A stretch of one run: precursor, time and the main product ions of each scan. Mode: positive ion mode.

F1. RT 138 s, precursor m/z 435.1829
mz,intensity
435.1850,999
419.1934,82
417.1832,167
391.9913,106
383.1497,76
340.1479,70
330.7846,73
314.7830,76
309.0667,82
308.1568,88
303.7982,70
280.0334,103
277.1110,97
253.1234,85
238.1551,79
213.0704,125
185.1163,100
174.1104,91
150.0362,97
142.1257,103
109.0652,85
107.0836,70

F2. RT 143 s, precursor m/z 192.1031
mz,intensity
192.1047,999
180.9670,39
177.0541,58
167.9790,63
162.0661,127
160.1312,62
150.0499,62
149.9613,69
143.9751,50
135.0674,45
135.0414,49
133.0359,62
127.0416,49
125.0208,52
116.9662,78

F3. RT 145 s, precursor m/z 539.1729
mz,intensity
539.1728,999
537.2585,125
537.2122,117
506.0846,50
492.1488,36
428.1621,35
420.2236,58
419.2234,239
382.9752,35
376.7237,35
337.1418,35
307.1000,45
293.1006,40
256.1302,33
251.0885,49
243.1200,33
223.0822,39
221.0811,35
199.1441,33
197.0782,36
150.0931,33
81.0337,35

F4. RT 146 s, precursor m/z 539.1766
mz,intensity
539.1735,999
537.2531,107
524.2733,66
465.8790,46
463.2220,58
419.2288,112
398.1074,53
392.7492,67
378.0863,58
333.1820,46
320.9740,46
292.1537,47
287.1490,46
265.1071,60
257.1028,58
228.1234,70
201.0760,57
167.0039,93
142.9387,67
127.0397,44
124.9989,46
86.0957,46

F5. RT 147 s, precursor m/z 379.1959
mz,intensity
379.1959,999
377.2020,117
377.1422,164
364.1129,70
309.0432,70
293.0839,63
288.1273,66
241.0069,66
236.1287,63
234.1470,68
227.2138,77
217.1020,94
209.1146,73
204.0731,68
203.0075,66
179.0915,66
173.0817,70
161.0808,80
157.0802,82
149.0953,70
98.9804,106
86.0972,152

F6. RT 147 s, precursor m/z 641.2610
mz,intensity
641.2599,999
639.3338,94
631.7416,71
623.2628,66
621.2390,66
593.4130,62
590.3085,69
581.5706,69
535.2152,64
515.5757,64
494.0522,64
485.2004,69
480.2477,66
467.0385,82
436.3461,69
416.2511,78
357.0977,66
351.1010,66
299.0742,64
283.1678,66
217.0375,62
157.0779,82

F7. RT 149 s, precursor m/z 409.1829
mz,intensity
409.1842,999
407.1886,235
350.1882,13
349.1863,12
320.1054,12
251.0842,16
233.0645,10
205.0923,12
145.0225,12

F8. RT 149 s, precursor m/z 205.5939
mz,intensity
189.0439,228
187.0245,52
183.0792,999
181.0392,55
174.0750,140
163.0285,267
161.0664,720
148.0595,101
145.0179,192
143.0029,47
139.0533,268
130.8272,41
126.0419,63

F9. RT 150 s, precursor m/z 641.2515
mz,intensity
372.2309,158
371.2282,999
271.0320,131
177.1124,88
156.0115,94
133.0862,263
89.0606,199

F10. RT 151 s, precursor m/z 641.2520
mz,intensity
372.2315,171
371.2274,999
271.0322,150
177.1128,101
156.0120,126
133.0862,215
89.0597,175

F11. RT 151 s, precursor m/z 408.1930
mz,intensity
408.1925,999
350.1877,62
349.1841,587

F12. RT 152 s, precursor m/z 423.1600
mz,intensity
423.1600,999
421.1677,869
364.1759,72
363.1624,225
251.0798,40
223.1051,36
189.0424,51

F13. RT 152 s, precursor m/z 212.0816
mz,intensity
212.0830,999
183.0779,657
181.0604,67
178.0606,52
174.0716,160
171.0392,77
166.0258,62
163.0602,75
163.0237,150
161.0658,245
155.0444,127
148.0580,65
147.0412,85
145.0150,60
139.1648,87
139.1146,45
139.0498,187
138.0340,92
131.0273,67
117.0402,52
111.0101,62

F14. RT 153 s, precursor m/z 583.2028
mz,intensity
583.2047,999
581.2712,52
581.2286,76
537.2225,45
525.0298,44
474.2885,45
463.2510,142
457.1242,49
421.0938,44
416.1026,42
415.1873,38
399.1393,45
370.1104,46
316.0742,41
293.0177,61
287.1113,44
246.0264,48
240.0990,52
201.0762,38
177.1107,46
139.0566,48
116.0698,45

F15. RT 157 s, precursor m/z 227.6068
mz,intensity
207.0541,344
205.0921,999
189.0448,399
183.0793,455
174.0733,75
163.0302,239
161.0650,568
160.0650,63
152.0601,73
145.0184,259
139.0531,101

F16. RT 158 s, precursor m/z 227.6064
mz,intensity
207.0551,319
205.0918,999
196.0844,72
190.0494,54
189.0431,309
183.0787,349
181.0373,49
174.0759,69
163.0276,179
161.0652,496
145.0169,279
139.0520,197
89.0611,42

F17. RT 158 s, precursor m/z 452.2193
mz,intensity
452.2185,999
394.2131,88
393.2108,474

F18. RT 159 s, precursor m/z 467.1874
mz,intensity
467.1871,712
465.1942,999
423.1504,42
408.2025,58
407.1892,200
355.2430,41
349.1862,65
233.0732,102

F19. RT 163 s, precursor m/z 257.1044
mz,intensity
257.1031,999
249.0413,47
235.0915,137
231.0306,85
226.0843,75
219.0304,48
212.0629,40
206.0205,41
205.0160,139
204.0703,61
203.0205,39
182.0590,202
181.0659,71
179.0018,148
177.0032,58
169.0487,65
160.9954,105
160.0465,272
159.0404,63
158.9761,46
147.0357,148
138.0341,346

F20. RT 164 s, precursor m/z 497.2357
mz,intensity
497.2361,999
495.2414,385
437.2339,24

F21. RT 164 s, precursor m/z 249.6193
mz,intensity
247.0878,47
234.0746,46
233.0695,434
228.1037,57
227.1050,999
225.0650,48
218.1009,54
207.0549,427
205.0916,437
196.0866,91
189.0430,324
183.0798,252
181.0375,91
174.0763,95
163.0295,278
161.0655,368
152.0604,58
145.0184,292
139.0529,164
126.0451,45
124.9935,44
89.0599,69

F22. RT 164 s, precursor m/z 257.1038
mz,intensity
257.1042,999
249.0393,192
235.0934,114
231.0322,90
227.1100,88
226.0831,80
206.0220,84
205.0720,112
205.0171,492
204.0724,180
183.0824,145
182.0568,359
176.9840,82
161.0462,161
160.0465,327
159.0474,106
147.0378,355
139.0349,159
138.0351,449
134.9756,86
125.0268,184
89.0619,90

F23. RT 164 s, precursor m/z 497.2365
mz,intensity
497.2374,243
495.2416,999
437.2371,123

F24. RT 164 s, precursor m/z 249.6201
mz,intensity
233.0716,350
228.1127,42
227.1045,999
226.9611,41
218.0996,80
209.0600,56
207.0542,207
205.0941,486
196.0882,121
190.0519,55
189.0440,350
187.0282,41
184.0813,42
183.0791,216
174.0719,108
163.0274,236
161.0644,208
152.0602,49
145.0184,184
139.0514,210

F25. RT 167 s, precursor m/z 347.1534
mz,intensity
347.1571,999
345.1437,120
340.9800,72
313.6834,57
291.1966,63
283.2618,61
262.9963,56
256.0476,52
235.1103,54
227.2046,119
218.1156,59
215.1340,106
204.0622,100
204.0328,109
187.1457,145
185.1667,67
169.1310,59
158.1026,57
120.0411,52
101.0600,100
90.0620,61
86.0986,57

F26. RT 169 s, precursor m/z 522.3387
mz,intensity
522.3377,46
520.3327,869
505.3112,63
504.3095,245
503.3065,999
271.1306,175
265.1646,49
221.1391,84
177.1128,236
133.0865,518
89.0603,513

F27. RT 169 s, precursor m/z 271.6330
mz,intensity
251.0807,340
249.1179,999
240.1148,69
234.0716,52
233.0705,477
227.1038,312
218.1003,70
207.0541,251
205.0896,193
196.0875,123
189.0443,287
183.0793,292
174.0744,119
163.0303,228
161.0661,212
145.0174,223
139.0517,42
89.0602,86

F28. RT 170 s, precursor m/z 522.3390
mz,intensity
522.3378,47
520.3333,897
505.3101,52
504.3107,242
503.3071,999
271.1313,87
265.1650,49
221.1388,88
177.1125,237
134.0899,41
133.0864,508
89.0602,511

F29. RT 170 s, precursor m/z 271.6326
mz,intensity
252.0854,46
251.0794,273
250.1221,70
249.1185,999
240.1162,74
233.0705,424
231.0605,42
227.1037,359
218.0990,120
207.0544,354
205.0931,225
196.0849,167
190.0474,48
189.0443,344
183.0793,195
174.0716,125
163.0291,172
161.0649,240
152.0605,53
145.0175,237
139.0521,47
89.0599,71

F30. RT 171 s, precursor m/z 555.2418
mz,intensity
555.2378,906
553.2479,999
553.1871,46
552.6669,46
552.2698,58
549.2271,50
546.2040,46
516.7520,44
496.2440,107
495.2386,154
447.1549,47
415.1324,46
364.0839,43
356.7218,48
319.1389,54
265.0527,46
251.0765,42
231.1025,79
191.1279,48
173.1278,77
169.0750,47
99.0456,56

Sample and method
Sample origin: Homo sapiens
Instrument: maXis
Study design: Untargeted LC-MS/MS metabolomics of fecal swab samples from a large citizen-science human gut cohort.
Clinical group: healthy
Extract: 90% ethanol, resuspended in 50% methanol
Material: feces
Project: AmericanGut3K dataset
MassIVE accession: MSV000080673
